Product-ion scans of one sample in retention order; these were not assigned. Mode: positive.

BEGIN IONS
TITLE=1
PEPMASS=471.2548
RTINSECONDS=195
59.062 3
113.066 1
137.060 1
309.257 1
310.255 2
329.244 1
370.261 1
389.260 1
403.366 1
411.240 1
411.302 3
413.273 11
436.375 2
454.240 5
454.303 1
471.256 100
END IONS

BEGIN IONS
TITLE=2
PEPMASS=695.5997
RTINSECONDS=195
59.063 8
155.008 2
329.242 3
350.303 15
351.308 100
367.297 3
368.281 2
580.537 34
635.499 6
635.566 4
693.179 3
695.602 42
END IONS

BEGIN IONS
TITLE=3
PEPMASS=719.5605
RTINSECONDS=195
184.070 3
184.083 2
329.244 23
375.297 2
392.286 3
413.264 100
601.375 4
659.290 18
659.421 4
675.479 10
END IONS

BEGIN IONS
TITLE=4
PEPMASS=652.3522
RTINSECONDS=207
88.112 12
261.112 2
262.114 1
373.276 1
374.320 1
425.323 1
467.370 1
511.375 2
511.416 1
592.173 1
592.225 1
592.255 1
635.281 1
635.311 1
635.384 2
652.354 100
END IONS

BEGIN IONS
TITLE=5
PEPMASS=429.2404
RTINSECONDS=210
59.063 3
165.087 1
295.196 1
324.999 1
334.317 1
358.363 1
362.319 2
369.056 1
370.309 1
380.319 2
383.323 1
394.264 1
394.327 1
411.337 1
411.364 1
412.352 3
412.392 2
429.241 100
END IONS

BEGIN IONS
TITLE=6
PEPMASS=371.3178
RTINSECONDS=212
57.073 3
59.062 25
71.087 4
83.049 3
101.060 9
111.043 18
129.054 63
147.064 15
241.178 15
259.191 23
268.978 6
311.298 3
312.300 3
322.282 4
353.313 4
354.346 12
356.223 3
371.317 100
END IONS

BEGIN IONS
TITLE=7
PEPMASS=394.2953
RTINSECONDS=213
116.144 3
149.023 15
150.025 15
151.027 19
152.032 8
167.032 2
168.041 3
169.038 3
170.042 2
195.125 4
281.166 2
282.164 4
377.243 2
377.272 1
377.320 3
377.340 2
377.358 1
394.297 100
END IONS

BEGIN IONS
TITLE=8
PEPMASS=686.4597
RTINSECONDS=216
149.022 23
167.034 5
205.085 7
261.150 3
279.158 29
391.281 100
408.307 3
686.462 21
END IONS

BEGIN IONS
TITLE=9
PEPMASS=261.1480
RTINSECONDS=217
97.992 9
98.976 100
99.979 41
124.120 8
132.073 5
140.002 22
141.004 17
141.013 9
158.995 19
159.028 20
159.995 18
160.036 30
178.050 19
201.023 10
201.032 7
201.060 21
219.905 14
220.099 18
END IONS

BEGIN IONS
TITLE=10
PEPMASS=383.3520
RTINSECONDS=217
67.055 8
81.071 6
95.088 3
109.101 62
123.120 5
127.112 14
135.121 2
149.136 4
183.114 3
197.133 3
239.237 7
260.955 3
301.141 100
323.219 7
351.331 6
365.309 5
365.344 18
END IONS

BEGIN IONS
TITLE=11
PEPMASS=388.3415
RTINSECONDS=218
71.086 3
101.060 7
111.044 11
129.054 41
147.064 13
241.178 13
259.187 17
321.274 3
371.225 2
371.248 2
371.315 100
388.342 15
END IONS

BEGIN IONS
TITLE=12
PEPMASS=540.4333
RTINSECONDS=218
88.112 4
133.063 6
133.083 5
165.091 6
191.103 18
235.090 6
253.106 27
271.117 7
371.264 6
372.960 5
389.252 6
389.268 9
480.261 4
480.275 5
523.333 9
523.354 6
523.401 49
540.433 100
END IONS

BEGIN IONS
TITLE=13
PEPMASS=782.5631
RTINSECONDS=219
184.073 12
382.292 1
392.309 1
392.327 1
413.265 1
423.334 1
424.350 1
577.496 1
599.493 1
623.479 1
641.465 1
641.486 1
722.582 1
723.502 1
764.463 1
764.505 3
764.536 3
782.566 100
END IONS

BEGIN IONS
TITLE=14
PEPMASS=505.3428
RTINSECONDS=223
59.063 11
89.060 1
133.083 2
149.020 2
193.046 2
338.221 2
362.222 1
391.274 1
392.290 6
445.247 1
445.352 2
447.394 2
470.344 4
487.410 1
488.349 1
496.874 10
503.732 1
505.342 100
END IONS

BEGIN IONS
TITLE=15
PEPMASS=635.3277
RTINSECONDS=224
163.112 2
219.174 3
223.049 1
241.189 1
271.201 1
271.217 1
279.111 1
335.183 1
361.092 2
411.082 1
417.159 1
467.139 5
467.172 1
523.201 13
579.261 19
618.423 2
635.325 100
END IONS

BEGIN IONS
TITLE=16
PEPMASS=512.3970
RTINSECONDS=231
88.114 27
133.084 28
177.092 18
327.200 85
335.334 21
379.353 64
407.350 28
421.368 100
431.351 23
445.364 23
449.363 58
467.367 64
477.356 41
477.389 19
477.421 20
495.368 92
495.400 52
495.452 35
END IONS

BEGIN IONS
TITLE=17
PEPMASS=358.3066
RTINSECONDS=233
88.116 3
91.050 2
98.975 3
152.062 4
229.044 2
233.036 2
256.964 24
273.255 2
309.272 7
309.292 3
340.357 3
341.096 100
341.270 4
341.309 9
358.309 66
END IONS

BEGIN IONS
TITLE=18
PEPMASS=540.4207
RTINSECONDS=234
149.094 3
165.087 3
191.105 18
193.089 3
207.098 3
210.144 3
211.098 3
235.100 8
253.106 15
473.409 4
487.408 4
491.408 3
505.421 3
505.457 5
505.504 3
522.396 5
523.402 44
540.428 100
END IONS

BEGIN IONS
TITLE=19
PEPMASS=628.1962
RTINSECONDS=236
207.031 6
223.064 22
241.076 4
266.999 13
281.051 16
297.084 8
341.017 16
355.071 76
371.100 100
389.105 3
429.090 15
445.120 27
593.146 4
593.174 4
611.153 2
611.179 4
611.317 4
628.193 87
END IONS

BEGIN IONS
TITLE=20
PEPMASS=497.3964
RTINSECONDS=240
59.063 12
88.114 1
184.071 2
185.077 1
377.129 3
377.199 1
413.271 1
415.273 5
437.302 2
453.248 2
462.407 1
479.348 1
479.392 1
480.408 1
495.792 1
497.398 100
END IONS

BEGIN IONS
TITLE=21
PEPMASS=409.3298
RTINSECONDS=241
57.073 1
71.087 1
113.133 1
149.023 34
150.026 17
167.034 6
168.038 2
261.156 1
262.150 1
279.159 2
280.161 4
377.349 1
391.288 1
391.350 1
391.364 1
392.288 37
409.327 100
END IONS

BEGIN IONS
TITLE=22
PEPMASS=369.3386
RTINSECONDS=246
59.063 4
88.113 13
164.958 6
177.163 4
266.977 12
285.150 4
295.267 12
301.129 5
301.148 7
319.299 5
324.326 100
325.322 4
327.080 8
327.290 7
337.317 12
351.318 4
351.350 7
352.324 14
END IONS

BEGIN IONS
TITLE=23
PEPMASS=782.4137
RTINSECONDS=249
184.073 18
341.298 1
391.324 1
401.279 1
413.272 1
599.501 1
623.468 6
641.483 6
747.592 1
764.520 29
782.417 100
END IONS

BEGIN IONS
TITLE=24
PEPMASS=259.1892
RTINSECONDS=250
97.995 5
98.030 5
98.977 54
111.048 2
129.061 8
158.010 100
158.029 13
END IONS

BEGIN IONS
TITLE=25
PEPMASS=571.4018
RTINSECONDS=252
59.065 1
149.080 1
301.139 2
364.317 6
383.324 2
413.271 11
441.348 18
451.308 1
467.256 1
553.398 10
554.421 1
562.924 1
569.610 1
571.404 100
END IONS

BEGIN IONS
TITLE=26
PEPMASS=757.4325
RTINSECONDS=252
59.059 1
139.126 1
184.070 7
366.139 2
367.178 1
367.247 10
413.247 3
413.276 2
589.012 3
616.505 7
739.499 4
757.437 100
END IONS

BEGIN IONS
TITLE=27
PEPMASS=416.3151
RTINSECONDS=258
57.073 3
88.112 3
107.051 4
135.079 35
191.143 24
193.121 14
247.204 10
249.187 6
287.164 28
343.226 48
349.311 4
367.326 4
367.363 5
381.333 7
381.362 6
399.274 4
399.345 25
416.316 100
END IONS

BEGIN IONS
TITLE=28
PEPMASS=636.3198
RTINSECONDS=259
59.063 2
563.236 3
589.285 12
619.296 100
636.326 19
END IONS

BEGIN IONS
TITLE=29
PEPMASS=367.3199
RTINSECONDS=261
88.113 90
89.116 32
322.307 5
349.306 2
367.318 100
END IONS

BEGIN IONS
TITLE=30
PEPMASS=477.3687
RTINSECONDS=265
59.062 15
86.095 1
149.024 1
376.281 1
389.332 1
391.287 2
403.194 1
417.161 3
417.338 1
436.305 2
442.322 1
445.361 2
459.373 1
459.408 1
459.432 2
460.295 1
460.399 1
477.374 100
END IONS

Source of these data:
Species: Mus musculus
Genotype: mdx/mTR mutant
Material: tibialis anterior skeletal muscle
Method: positive mode
Health: muscular dystrophy model
Dataset: Metabolomics Workbench ST000753 - GNPS - Comparison of the metabolome and lipidome of wild type and mdx/mTR mice
